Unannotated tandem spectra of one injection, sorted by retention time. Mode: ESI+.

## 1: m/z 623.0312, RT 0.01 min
mz: [269.937, 289.941, 331.952, 351.959, 352.947, 393.970, 413.975, 415.973, 455.987, 457.982, 475.993, 477.989, 540.006, 541.007, 558.016, 559.018, 623.033]
i: [4, 4, 9, 7, 4, 17, 15, 15, 15, 4, 20, 29, 82, 11, 30, 6, 100]

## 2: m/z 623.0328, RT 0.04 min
mz: [269.935, 289.941, 331.953, 333.950, 351.958, 393.969, 395.968, 413.977, 415.976, 455.987, 457.989, 475.989, 477.989, 478.984, 540.006, 541.007, 558.018, 623.031]
i: [5, 6, 7, 5, 8, 20, 6, 12, 11, 17, 5, 17, 36, 4, 95, 14, 35, 100]

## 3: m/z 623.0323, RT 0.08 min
mz: [269.934, 289.943, 291.939, 331.952, 351.962, 393.970, 395.959, 413.976, 415.973, 455.986, 457.984, 475.993, 477.989, 540.006, 541.007, 558.017, 559.016, 623.032]
i: [5, 4, 4, 9, 4, 17, 4, 10, 8, 14, 7, 17, 31, 81, 9, 23, 4, 100]

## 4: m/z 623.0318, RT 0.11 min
mz: [269.938, 289.940, 329.958, 331.954, 333.951, 351.958, 353.956, 393.969, 413.976, 415.971, 455.987, 457.976, 475.991, 477.990, 540.007, 541.009, 558.015, 623.033]
i: [4, 5, 4, 12, 4, 6, 4, 15, 10, 14, 15, 5, 21, 29, 94, 10, 27, 100]

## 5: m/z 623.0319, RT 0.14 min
mz: [125.992, 269.939, 289.944, 329.959, 331.954, 349.964, 351.959, 373.967, 393.970, 413.978, 415.971, 455.987, 457.979, 475.992, 477.989, 478.988, 540.007, 541.008, 558.017, 623.032]
i: [4, 4, 6, 5, 9, 5, 6, 5, 19, 16, 12, 17, 6, 18, 40, 4, 100, 9, 30, 97]

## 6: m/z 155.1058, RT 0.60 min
mz: [70.995, 80.048, 85.010, 95.050, 112.021, 113.005, 113.028, 120.004, 138.019, 140.014]
i: [4, 2, 3, 3, 36, 4, 100, 7, 6, 5]

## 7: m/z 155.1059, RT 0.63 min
mz: [72.937, 78.995, 85.011, 112.021, 113.029, 120.007, 121.011, 138.019, 140.017, 142.076]
i: [3, 3, 3, 26, 100, 5, 2, 5, 7, 2]

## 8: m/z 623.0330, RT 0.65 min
mz: [269.938, 289.942, 331.954, 351.959, 353.955, 373.962, 391.973, 393.971, 395.967, 413.978, 415.971, 455.987, 457.983, 475.992, 477.988, 540.006, 541.010, 558.015, 623.033]
i: [4, 5, 9, 8, 4, 4, 4, 16, 4, 7, 9, 14, 6, 19, 34, 80, 9, 31, 100]

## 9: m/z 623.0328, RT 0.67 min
mz: [269.937, 289.942, 291.940, 311.949, 331.953, 333.949, 351.962, 393.969, 395.967, 413.976, 415.973, 416.955, 455.986, 457.984, 475.994, 477.988, 540.005, 541.008, 558.016, 559.021, 623.032]
i: [4, 4, 4, 4, 9, 4, 5, 17, 4, 10, 15, 4, 18, 5, 18, 32, 82, 10, 32, 4, 100]

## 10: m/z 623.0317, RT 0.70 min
mz: [269.938, 289.944, 329.956, 331.954, 351.958, 352.945, 373.965, 391.974, 393.970, 413.974, 415.972, 455.986, 457.986, 475.992, 477.987, 540.006, 541.008, 558.016, 623.032]
i: [4, 6, 5, 8, 7, 5, 4, 4, 20, 10, 12, 17, 6, 17, 33, 84, 9, 25, 100]

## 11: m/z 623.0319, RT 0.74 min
mz: [289.945, 290.925, 311.947, 329.959, 331.953, 351.962, 353.954, 393.971, 395.961, 413.977, 415.972, 455.988, 457.984, 475.993, 477.988, 478.987, 540.006, 541.007, 558.018, 559.019, 623.032]
i: [7, 4, 4, 4, 10, 7, 4, 18, 4, 12, 12, 17, 6, 21, 35, 4, 77, 10, 31, 5, 100]

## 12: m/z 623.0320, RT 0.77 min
mz: [245.935, 289.943, 290.925, 331.951, 333.950, 351.960, 353.953, 393.972, 395.966, 413.977, 415.972, 455.986, 457.981, 475.995, 477.988, 478.983, 540.007, 541.013, 558.017, 559.019, 623.032]
i: [4, 5, 4, 8, 4, 6, 4, 20, 4, 14, 11, 16, 5, 16, 25, 5, 77, 9, 22, 4, 100]

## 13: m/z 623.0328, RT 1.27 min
mz: [289.942, 290.927, 311.948, 331.953, 351.960, 373.960, 393.969, 413.978, 415.972, 455.987, 457.985, 475.993, 477.989, 540.006, 541.008, 558.015, 559.018, 623.032]
i: [5, 4, 4, 12, 9, 5, 16, 15, 12, 17, 4, 22, 33, 78, 11, 31, 5, 100]

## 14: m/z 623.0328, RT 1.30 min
mz: [125.992, 269.935, 287.946, 289.946, 290.925, 291.941, 329.961, 331.954, 333.949, 351.959, 373.966, 393.972, 395.965, 413.978, 415.973, 416.963, 455.988, 457.981, 475.994, 477.990, 540.005, 541.006, 558.016, 623.032]
i: [4, 4, 5, 4, 5, 4, 4, 8, 4, 7, 4, 19, 5, 9, 9, 4, 14, 6, 18, 27, 83, 11, 29, 100]

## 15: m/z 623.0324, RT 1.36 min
mz: [125.990, 269.938, 289.942, 291.939, 311.949, 329.959, 331.955, 333.947, 351.959, 353.956, 373.965, 393.971, 413.977, 415.972, 455.987, 457.986, 475.992, 477.988, 478.992, 540.006, 541.010, 558.015, 559.024, 623.032]
i: [4, 5, 4, 4, 4, 4, 10, 4, 8, 4, 4, 15, 11, 9, 17, 7, 14, 25, 4, 81, 12, 29, 4, 100]

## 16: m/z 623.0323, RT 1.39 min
mz: [269.938, 287.949, 289.948, 291.940, 331.952, 351.957, 393.970, 413.974, 415.973, 455.986, 457.984, 475.991, 477.988, 540.005, 541.011, 558.018, 623.033]
i: [5, 5, 4, 5, 9, 6, 23, 10, 16, 11, 5, 21, 29, 92, 9, 35, 100]

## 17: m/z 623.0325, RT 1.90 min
mz: [125.991, 269.937, 274.935, 287.949, 289.943, 331.954, 333.950, 351.962, 353.961, 393.970, 395.969, 411.982, 413.975, 415.972, 455.987, 457.983, 475.994, 477.990, 478.985, 540.006, 541.010, 558.017, 559.024, 623.033]
i: [4, 4, 4, 4, 5, 9, 5, 8, 4, 18, 4, 5, 9, 13, 16, 5, 20, 30, 4, 89, 11, 28, 4, 100]

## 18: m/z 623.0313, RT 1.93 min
mz: [289.943, 331.952, 393.972, 395.967, 413.977, 415.975, 455.984, 457.983, 475.993, 477.989, 478.990, 540.005, 541.009, 558.016, 623.032]
i: [4, 8, 14, 4, 13, 9, 18, 4, 16, 32, 4, 82, 12, 27, 100]

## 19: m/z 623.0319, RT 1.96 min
mz: [125.991, 287.946, 289.941, 331.954, 351.959, 353.953, 393.972, 413.976, 415.972, 455.987, 457.983, 475.994, 477.989, 478.985, 540.006, 541.008, 558.018, 559.019, 623.033]
i: [4, 4, 5, 8, 8, 4, 18, 12, 9, 20, 5, 17, 27, 5, 85, 12, 26, 5, 100]

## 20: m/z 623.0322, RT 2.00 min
mz: [329.957, 331.952, 351.961, 393.969, 395.968, 413.976, 415.973, 455.986, 475.995, 477.989, 540.006, 541.010, 558.017, 623.032]
i: [4, 5, 6, 14, 6, 12, 10, 14, 15, 34, 80, 8, 26, 100]

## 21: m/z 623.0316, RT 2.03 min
mz: [287.945, 290.921, 331.954, 351.957, 352.946, 393.972, 413.977, 415.972, 455.986, 457.983, 475.993, 477.989, 540.007, 541.013, 558.017, 623.033]
i: [4, 3, 9, 7, 4, 19, 9, 12, 20, 5, 16, 26, 80, 9, 22, 100]

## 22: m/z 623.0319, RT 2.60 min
mz: [289.945, 290.928, 291.941, 329.956, 331.953, 351.960, 353.954, 393.970, 413.975, 415.971, 455.989, 457.981, 475.994, 477.988, 478.991, 540.005, 541.009, 558.015, 623.031]
i: [7, 5, 4, 4, 5, 7, 6, 17, 9, 6, 18, 4, 15, 34, 5, 73, 10, 26, 100]

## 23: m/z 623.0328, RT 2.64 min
mz: [289.940, 331.953, 351.961, 393.969, 413.978, 415.972, 455.987, 457.980, 475.994, 477.990, 540.005, 541.008, 558.017, 559.022, 623.032]
i: [5, 9, 7, 17, 10, 9, 9, 4, 16, 32, 75, 9, 22, 4, 100]

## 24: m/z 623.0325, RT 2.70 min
mz: [331.953, 351.962, 393.971, 411.978, 413.975, 415.973, 455.985, 457.983, 475.994, 477.988, 540.006, 541.004, 558.015, 623.031]
i: [8, 7, 17, 4, 12, 9, 18, 5, 20, 26, 78, 10, 33, 100]

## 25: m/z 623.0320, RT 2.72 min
mz: [289.943, 290.927, 291.940, 331.952, 351.961, 393.971, 413.974, 415.971, 455.989, 475.993, 477.990, 478.993, 540.006, 541.010, 558.016, 623.033]
i: [4, 5, 4, 10, 5, 13, 11, 9, 12, 17, 30, 4, 79, 9, 28, 100]

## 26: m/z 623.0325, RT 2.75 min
mz: [289.944, 331.953, 351.961, 393.971, 395.970, 413.977, 415.973, 455.988, 475.994, 477.988, 478.986, 540.006, 541.006, 558.016, 623.031]
i: [4, 12, 7, 20, 4, 10, 10, 16, 16, 30, 5, 94, 8, 29, 100]

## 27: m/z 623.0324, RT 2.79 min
mz: [289.943, 290.930, 331.953, 339.143, 341.158, 351.959, 353.159, 393.971, 413.975, 415.970, 455.988, 457.977, 475.993, 477.990, 478.985, 540.005, 541.010, 558.018, 623.031]
i: [9, 4, 10, 4, 5, 10, 4, 16, 11, 13, 14, 5, 17, 37, 5, 83, 11, 27, 100]

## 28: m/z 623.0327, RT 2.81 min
mz: [156.010, 289.940, 331.954, 337.108, 337.161, 351.961, 353.959, 393.968, 413.976, 415.971, 455.988, 457.980, 475.994, 477.989, 478.981, 540.005, 541.006, 558.017, 559.021, 623.032]
i: [6, 5, 10, 5, 4, 6, 6, 15, 10, 9, 18, 7, 15, 29, 5, 90, 13, 25, 4, 100]

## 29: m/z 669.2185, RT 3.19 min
mz: [141.054, 223.096, 249.075, 251.091, 252.095, 275.091, 277.070, 278.074, 279.076, 303.086, 304.089, 317.102, 318.105, 335.113, 336.116, 337.119]
i: [11, 3, 13, 35, 5, 10, 100, 15, 2, 13, 2, 14, 3, 80, 16, 3]

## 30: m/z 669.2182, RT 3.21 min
mz: [141.054, 223.096, 249.074, 250.079, 251.091, 252.096, 275.092, 277.070, 278.073, 279.076, 303.086, 304.084, 317.102, 318.105, 335.113, 336.116, 337.114, 337.162, 339.139]
i: [10, 4, 16, 2, 37, 4, 11, 100, 13, 3, 14, 2, 12, 2, 56, 13, 6, 6, 4]

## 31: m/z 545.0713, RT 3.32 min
mz: [123.040, 124.039, 164.106, 209.078, 209.115, 210.115, 211.095, 249.076, 261.074, 273.074, 277.069, 278.077, 283.092, 302.078, 303.086, 304.092, 317.102, 318.105, 335.112, 339.085, 347.126, 357.094, 358.101, 362.151, 363.161, 407.150, 425.160, 543.258]
i: [6, 8, 22, 32, 6, 10, 18, 8, 6, 12, 14, 11, 8, 6, 19, 6, 100, 18, 33, 82, 7, 56, 11, 8, 7, 9, 10, 6]

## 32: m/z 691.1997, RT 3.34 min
mz: [137.056, 181.083, 273.073, 274.076, 277.069, 317.104, 335.113, 339.082, 353.156, 355.137, 355.173, 357.094, 357.155, 358.097, 358.154, 359.105, 359.166, 360.086]
i: [2, 2, 24, 3, 2, 5, 3, 3, 2, 3, 4, 100, 7, 18, 2, 4, 3, 2]

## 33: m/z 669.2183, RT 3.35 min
mz: [141.053, 165.051, 193.082, 195.101, 197.041, 209.079, 223.095, 237.111, 251.088, 255.121, 267.123, 277.072, 295.151, 303.086, 317.100, 318.104, 323.150, 325.166, 335.113, 336.152, 337.107, 337.159, 339.139, 341.158, 353.154, 369.154, 369.183, 381.185]
i: [11, 11, 14, 10, 38, 23, 11, 18, 15, 13, 14, 29, 13, 13, 100, 16, 18, 14, 66, 11, 36, 33, 21, 20, 15, 16, 11, 21]

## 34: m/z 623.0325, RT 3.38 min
mz: [289.942, 290.927, 291.941, 331.953, 351.959, 353.959, 393.972, 413.974, 415.975, 455.988, 457.985, 475.993, 477.988, 478.989, 540.006, 541.008, 558.020, 623.032]
i: [8, 4, 4, 8, 10, 5, 16, 11, 5, 14, 4, 19, 29, 4, 75, 11, 27, 100]

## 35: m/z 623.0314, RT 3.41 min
mz: [289.945, 290.928, 311.949, 323.145, 331.953, 351.964, 353.954, 373.966, 393.972, 413.976, 415.970, 455.991, 457.983, 475.991, 477.988, 478.989, 540.005, 541.014, 558.017, 559.020, 623.032]
i: [4, 5, 4, 4, 6, 4, 5, 4, 15, 9, 11, 13, 4, 14, 30, 5, 75, 8, 19, 5, 100]

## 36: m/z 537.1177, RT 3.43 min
mz: [148.038, 176.034, 177.041, 192.065, 193.069, 220.060, 221.064, 222.075, 233.032, 248.055, 249.058]
i: [2, 2, 5, 29, 3, 16, 3, 4, 4, 100, 14]

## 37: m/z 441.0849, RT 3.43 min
mz: [123.040, 153.018, 154.979, 166.025, 167.034, 168.995, 195.982, 196.990, 197.993, 198.990, 209.077, 211.006, 212.984, 213.993, 215.000, 215.991, 239.000, 303.018, 304.019]
i: [2, 6, 2, 2, 5, 6, 4, 100, 10, 5, 2, 4, 11, 45, 15, 3, 10, 22, 3]

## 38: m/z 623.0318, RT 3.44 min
mz: [125.991, 289.944, 291.936, 323.144, 329.959, 331.955, 333.951, 351.956, 353.960, 393.969, 413.977, 415.973, 455.988, 457.982, 475.992, 477.989, 478.993, 540.005, 541.009, 558.019, 623.033]
i: [4, 4, 4, 5, 4, 11, 4, 6, 4, 15, 12, 11, 16, 5, 16, 23, 4, 86, 6, 24, 100]

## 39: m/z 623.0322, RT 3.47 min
mz: [289.943, 331.954, 351.958, 366.181, 393.969, 395.964, 413.979, 415.973, 455.985, 457.983, 475.995, 477.990, 540.006, 541.007, 558.016, 623.032]
i: [4, 7, 8, 6, 14, 4, 8, 12, 14, 6, 14, 36, 85, 10, 26, 100]

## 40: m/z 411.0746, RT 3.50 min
mz: [109.065, 123.039, 137.055, 139.075, 165.018, 165.051, 166.030, 167.034, 181.048, 181.082, 184.991, 195.980, 196.991, 199.006, 209.076, 211.004, 212.983, 213.991, 214.999, 254.995, 256.001, 257.004, 272.065, 273.071, 303.030, 319.028, 320.038, 409.217]
i: [12, 8, 8, 5, 12, 6, 8, 21, 8, 5, 5, 19, 5, 58, 9, 68, 19, 38, 5, 100, 7, 5, 9, 6, 5, 12, 8, 5]

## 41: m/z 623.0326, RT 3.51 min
mz: [181.050, 269.934, 287.946, 289.942, 291.120, 291.155, 331.954, 351.960, 393.971, 395.965, 413.976, 415.974, 455.988, 457.977, 475.994, 477.989, 540.007, 541.009, 558.017, 559.018, 623.033]
i: [6, 4, 4, 5, 5, 4, 7, 6, 17, 4, 11, 14, 13, 5, 18, 32, 85, 10, 29, 5, 100]

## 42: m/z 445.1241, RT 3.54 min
mz: [107.048, 123.042, 123.079, 137.059, 151.039, 178.049, 179.033, 179.072, 192.066, 193.073, 197.078, 199.107, 206.079, 218.972, 219.979, 220.063, 234.078, 235.003, 237.108, 244.087, 262.997, 287.020, 295.149, 309.004, 310.007]
i: [4, 11, 3, 3, 4, 2, 2, 2, 28, 4, 2, 2, 2, 3, 3, 4, 4, 2, 2, 2, 14, 3, 3, 100, 11]

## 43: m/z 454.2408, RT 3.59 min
mz: [101.058, 109.065, 123.041, 137.055, 209.080, 237.109, 253.103, 267.117, 307.188, 308.190, 309.164, 325.186, 327.182, 330.262, 333.201, 336.214, 337.216, 350.231, 353.191, 366.225, 367.229, 374.232, 376.209, 392.241, 393.245, 394.242, 436.233, 454.242]
i: [3, 3, 4, 4, 8, 4, 3, 4, 48, 10, 4, 9, 5, 3, 4, 23, 6, 7, 3, 24, 4, 3, 7, 100, 19, 6, 6, 42]

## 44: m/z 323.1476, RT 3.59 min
mz: [86.096, 95.085, 101.060, 119.049, 120.080, 121.082, 162.093, 181.049, 182.050, 184.036, 193.046, 221.080, 222.081, 231.064, 237.069, 243.065, 245.117, 246.119, 255.098, 257.079, 258.086, 273.111, 274.113, 281.056, 291.123, 292.125, 307.071, 323.148]
i: [3, 4, 3, 9, 57, 6, 7, 100, 7, 3, 3, 17, 3, 3, 3, 6, 22, 4, 3, 10, 4, 40, 6, 3, 16, 3, 11, 4]

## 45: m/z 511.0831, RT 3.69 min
mz: [111.055, 120.079, 123.040, 136.038, 139.048, 140.055, 155.044, 165.061, 171.149, 198.033, 218.067, 219.147, 231.014, 232.018, 233.013, 267.121, 281.077, 282.080]
i: [5, 5, 2, 3, 11, 2, 4, 2, 2, 2, 3, 2, 25, 4, 3, 2, 100, 14]

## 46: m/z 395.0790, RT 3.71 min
mz: [123.080, 139.084, 165.053, 166.055, 167.034, 167.081, 168.996, 187.005, 195.982, 196.989, 197.990, 209.076, 211.005, 212.009, 213.003, 214.999, 239.000, 240.004, 257.011]
i: [2, 4, 17, 2, 5, 3, 4, 3, 4, 30, 3, 2, 100, 11, 4, 5, 22, 4, 17]

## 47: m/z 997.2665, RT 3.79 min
mz: [123.079, 155.066, 165.052, 181.049, 319.118, 320.123, 338.091, 341.100, 342.104, 347.095, 356.111, 357.077, 358.073, 359.072, 361.046, 362.051, 363.046, 364.047, 370.074, 371.070, 413.120, 497.147, 497.652, 521.130, 521.631, 522.118, 678.307, 679.312]
i: [5, 5, 6, 9, 100, 20, 10, 79, 9, 27, 8, 33, 17, 10, 81, 20, 40, 7, 5, 10, 5, 13, 6, 7, 6, 5, 7, 7]

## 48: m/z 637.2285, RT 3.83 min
mz: [121.061, 123.041, 123.080, 165.054, 181.049, 181.083, 182.052, 209.080, 209.114, 223.093, 237.108, 251.090, 252.094, 267.120, 277.108, 287.093, 288.100, 293.131, 295.106, 295.151, 317.165, 319.117, 320.122, 321.126, 321.161, 323.147, 323.180, 333.097]
i: [4, 8, 5, 28, 52, 6, 7, 5, 4, 4, 4, 25, 6, 9, 4, 14, 4, 4, 5, 5, 5, 100, 25, 10, 10, 12, 7, 4]

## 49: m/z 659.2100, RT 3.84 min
mz: [121.063, 123.042, 123.078, 137.057, 139.073, 195.100, 197.080, 209.078, 211.095, 213.108, 237.110, 251.091, 255.119, 267.119, 287.091, 295.153, 319.118, 325.163, 329.161, 339.142, 339.184, 340.145, 341.101, 341.156, 342.102, 342.160, 343.180, 345.147]
i: [7, 7, 6, 19, 9, 11, 6, 17, 6, 7, 9, 8, 8, 14, 6, 9, 12, 6, 10, 18, 8, 7, 100, 29, 11, 9, 10, 8]

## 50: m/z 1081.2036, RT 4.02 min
mz: [375.061, 376.064, 377.059, 378.062, 381.058, 382.058, 549.089]
i: [100, 19, 33, 6, 6, 7, 3]

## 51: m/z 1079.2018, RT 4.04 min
mz: [373.045, 374.049, 375.055, 376.058, 377.058, 378.062]
i: [100, 26, 99, 21, 29, 5]

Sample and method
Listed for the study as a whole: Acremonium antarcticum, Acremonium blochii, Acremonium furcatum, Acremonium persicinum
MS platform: impact HD
Study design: Fungal isolates from a culture collection were grown on a Cheerios-based medium and profiled by LC-MS/MS for molecular networking. The runs include many fungal isolates, medium-only Cheerios controls, blanks and pooled QC.
Preparation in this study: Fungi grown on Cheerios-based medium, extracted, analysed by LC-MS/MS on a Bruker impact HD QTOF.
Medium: Cheerios-based medium
Method: LC-MS/MS, Bruker impact HD
Study: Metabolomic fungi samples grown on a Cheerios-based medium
